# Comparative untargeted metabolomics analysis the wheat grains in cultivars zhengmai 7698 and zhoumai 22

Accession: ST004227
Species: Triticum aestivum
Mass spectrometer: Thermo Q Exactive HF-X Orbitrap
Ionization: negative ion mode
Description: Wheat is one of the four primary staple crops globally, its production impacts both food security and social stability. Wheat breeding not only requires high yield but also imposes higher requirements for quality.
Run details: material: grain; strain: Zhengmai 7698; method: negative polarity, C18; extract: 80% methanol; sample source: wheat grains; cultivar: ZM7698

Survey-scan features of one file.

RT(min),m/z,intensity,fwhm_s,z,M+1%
1.62,965.2307,1.2e6,10,-,-
1.63,409.0965,4.5e6,11,-,-
1.63,821.2187,1.9e6,13,-,-
1.63,587.1158,1.8e6,15,1,22
1.63,221.5366,1.6e6,4,-,-
1.63,341.2322,1.3e6,5,-,-
1.64,455.1021,6.7e6,11,1,16
1.64,779.2081,1.6e6,8,1,27
1.64,441.0338,1.2e6,11,-,-
1.64,425.0612,1.1e6,10,-,-
1.65,439.0751,6.8e6,11,-,-
1.65,497.1130,6.3e6,12,1,16
1.65,133.0072,3.2e6,6,-,-
1.67,440.0258,1.2e6,10,-,-
1.68,133.0078,3.4e6,9,-,-
1.68,818.2632,1.2e6,17,2,55
1.70,132.9855,2.7e6,20,-,-
1.71,201.0012,2.8e6,9,-,-
1.71,899.2890,1.1e6,11,-,-
1.72,133.0085,2.9e6,2,-,-
1.72,252.9636,2.9e6,7,-,-
1.72,347.0233,1.8e6,6,-,-
1.72,133.0247,1.4e6,6,-,-
1.73,133.0399,1.7e6,5,-,-
1.73,623.1132,1.4e6,15,-,-
1.73,232.9389,1.1e6,8,-,-
1.74,222.9833,2.4e6,8,-,-
1.74,216.9663,1.6e6,8,-,-
1.74,282.0914,1.3e6,11,1,24
1.75,117.0182,3.7e6,6,-,-
1.77,133.0428,1.2e6,3,-,-
1.78,619.1740,4.2e6,8,1,29
1.79,144.9908,1.5e6,19,-,-
1.81,164.9468,1.2e6,33,-,-
1.82,134.0462,2.3e6,31,-,-
1.84,779.2086,2.5e6,5,1,31
1.84,141.0184,1.9e6,49,-,-
1.85,701.1921,5.1e6,5,1,25
1.85,337.0779,4.5e6,6,1,14
1.85,733.2032,2.9e6,6,1,28
1.85,603.1785,2.2e6,7,1,26
1.85,687.1974,1.3e6,6,1,24
1.85,325.1144,1.1e6,8,-,-
1.85,764.1883,1.0e6,5,1,39
1.86,145.0133,2.1e6,10,-,-
1.86,122.0237,2.0e6,23,-,-
1.86,540.0544,1.7e6,9,1,19
1.86,362.0510,1.6e6,8,1,10
1.86,499.1704,1.2e6,5,1,22
1.86,463.1938,1.2e6,5,1,22
1.87,509.1990,2.9e6,5,1,22
1.87,445.1830,2.3e6,5,1,22
1.89,144.0769,3.9e6,7,1,6
1.89,188.0559,3.0e6,8,1,8
1.89,158.0450,1.4e6,8,-,-
1.89,336.0868,1.0e6,8,-,-
1.92,111.0076,6.4e6,8,-,-
1.92,182.9905,3.2e6,11,-,-
1.92,828.2721,1.4e6,7,1,35
1.92,218.0667,1.1e6,9,-,-
1.96,173.0448,2.5e6,21,-,-
1.97,404.0437,2.2e6,11,1,13
1.98,426.0243,1.7e6,17,1,13
1.98,390.0294,1.6e6,10,1,13
1.98,288.0662,1.6e6,8,-,-
1.98,167.0203,1.4e6,8,-,-
1.99,128.0343,7.3e6,4,-,-
1.99,344.0326,2.3e6,9,1,13
1.99,359.9962,1.8e6,9,1,15
1.99,396.0461,1.7e6,10,1,12
1.99,520.0861,1.5e6,8,1,20
1.99,254.0783,1.4e6,8,1,12
1.99,635.1436,1.2e6,6,1,28
1.99,358.9883,1.1e6,9,-,-
1.99,210.0880,1.0e6,8,-,-
2.00,350.0405,1.1e6,10,-,-
2.02,159.0291,3.2e6,20,1,7
2.02,191.0110,1.6e6,8,-,-
2.02,157.0108,1.6e6,19,-,-
2.09,203.0193,3.1e6,9,1,8
2.09,128.9586,2.4e6,189,-,-
2.10,249.0551,1.8e6,12,-,-
2.14,129.0183,8.2e6,17,-,-
2.14,116.9274,3.0e6,40,-,-
2.15,191.0649,1.6e6,6,-,-
2.19,204.0873,4.3e6,18,-,-
2.19,232.9881,1.3e6,16,-,-
2.19,248.9783,1.2e6,14,-,-
2.19,269.0702,1.2e6,11,-,-
2.20,448.9931,1.5e6,9,1,14
2.21,280.9892,5.3e6,14,1,8
2.21,310.9693,2.0e6,14,1,10
2.21,235.0458,2.0e6,11,1,11
2.21,274.9724,1.8e6,13,1,9
2.21,234.9838,1.7e6,15,-,-
2.21,435.9585,1.4e6,9,1,38
2.21,213.0014,4.7e6,14,-,-
2.21,289.9369,3.1e6,16,-,-
2.23,427.0108,4.1e6,8,1,15
2.23,259.0072,3.9e6,13,1,8
2.23,217.0351,1.2e6,24,-,-
2.24,191.0353,1.3e6,6,-,-
2.25,191.0293,4.6e6,6,1,7
2.25,191.0059,3.1e6,4,-,-
2.25,191.0384,1.0e6,4,-,-
2.27,133.0133,5.4e6,4,-,-
2.28,288.1204,1.1e6,12,1,16
2.31,160.0608,2.2e6,30,1,7
2.31,177.0762,1.2e6,22,-,-
2.33,133.0496,3.2e6,34,1,6
2.33,116.9275,3.0e6,24,-,-
2.36,168.0660,1.1e6,9,-,-
2.37,151.0254,2.0e6,10,-,-
2.37,196.0222,1.6e6,11,-,-
2.39,130.0500,2.7e6,47,1,6
2.41,330.1198,1.5e6,10,1,15
2.43,279.0392,6.9e6,11,1,12
2.43,172.0609,1.2e6,18,-,-
2.44,289.0681,3.0e6,11,1,14
2.50,141.0185,1.5e6,10,-,-
2.53,137.0235,3.3e6,9,-,-
2.53,611.1456,2.6e6,11,1,25
2.59,182.9906,5.0e6,17,1,6
2.59,252.9967,1.3e6,12,1,9
2.60,172.9617,1.1e6,17,-,-
2.61,160.8414,6.5e6,23,-,-
2.61,162.8384,6.0e6,23,-,-
2.62,164.8354,2.0e6,20,-,-
2.74,223.0281,1.2e6,31,-,-
2.77,260.0236,1.2e6,11,-,-
2.78,170.0453,1.5e6,28,-,-
2.80,185.0062,1.8e6,26,1,7
2.82,206.9884,1.6e6,22,-,-
2.83,200.9714,1.1e6,20,-,-
2.87,137.0235,3.4e6,19,-,-
2.89,180.0661,5.8e6,16,-,-
2.89,248.0541,2.5e6,17,1,10
2.94,132.8669,3.2e6,40,-,-
3.01,206.9724,2.2e6,187,-,-
3.10,141.0184,1.7e6,38,-,-
3.15,132.8669,3.9e6,38,-,-
3.23,141.0185,1.7e6,2,-,-
3.24,173.0449,4.4e6,34,-,-
3.24,137.0235,3.3e6,18,-,-
3.38,141.0184,1.7e6,3,-,-
3.41,227.0672,1.2e6,20,-,-
3.44,141.0184,1.7e6,4,-,-
3.51,141.0184,1.6e6,5,-,-
3.52,304.0634,1.2e6,18,-,-
3.52,266.0897,1.2e6,25,1,10
3.53,312.0953,5.9e6,18,-,-
3.53,302.0664,3.7e6,20,-,-
3.55,130.0864,1.4e6,68,-,-
3.57,295.1037,4.1e6,24,1,12
3.59,141.0184,1.7e6,3,-,-
3.62,143.0341,2.7e6,49,-,-
3.71,132.8669,4.2e6,10,-,-
3.71,141.0185,1.8e6,3,-,-
3.73,205.0351,3.3e6,21,1,8
3.77,141.0184,1.7e6,3,-,-
3.81,137.0235,3.3e6,3,-,-
3.81,141.0184,1.6e6,3,-,-
3.85,141.0184,1.6e6,3,-,-
3.88,132.8669,4.2e6,11,-,-
3.88,178.9772,3.1e6,177,-,-
3.88,141.0184,1.6e6,2,-,-
3.89,137.0235,3.3e6,5,-,-
3.92,116.9275,3.0e6,90,-,-
3.98,141.0184,1.6e6,5,-,-
3.99,256.9553,1.2e6,126,-,-
4.04,132.8669,4.3e6,7,-,-
4.07,141.0184,1.5e6,2,-,-
4.08,231.9316,1.1e6,199,-,-
4.10,136.8621,1.4e6,140,-,-
4.10,134.8644,4.5e6,92,-,-
4.11,137.0235,3.2e6,5,-,-
4.11,141.0184,1.4e6,3,-,-
4.12,282.0846,4.4e6,16,1,11
4.16,134.8644,4.5e6,12,-,-
4.16,146.9378,1.4e6,179,-,-
4.16,132.8669,4.4e6,8,-,-
4.16,207.9309,2.3e6,150,-,-
4.18,141.0184,1.5e6,4,-,-
4.22,137.0235,3.3e6,9,-,-
4.24,132.8669,4.4e6,4,-,-
4.27,141.0184,1.5e6,3,-,-
4.28,138.0551,2.2e6,20,-,-
4.29,182.0453,7.1e6,25,-,-
4.30,137.0235,3.2e6,2,-,-
4.30,138.0551,2.1e6,6,1,8
4.33,132.8669,4.2e6,5,-,-
4.33,141.0184,1.5e6,3,-,-
4.33,137.0235,3.2e6,2,-,-
4.35,141.0184,1.5e6,2,-,-
4.38,141.0184,1.4e6,2,-,-
4.42,132.8669,4.3e6,17,-,-
4.43,141.0185,1.4e6,3,-,-
4.45,198.9360,5.4e6,180,-,-
4.45,141.0185,1.4e6,2,-,-
4.49,141.0184,1.4e6,1,-,-
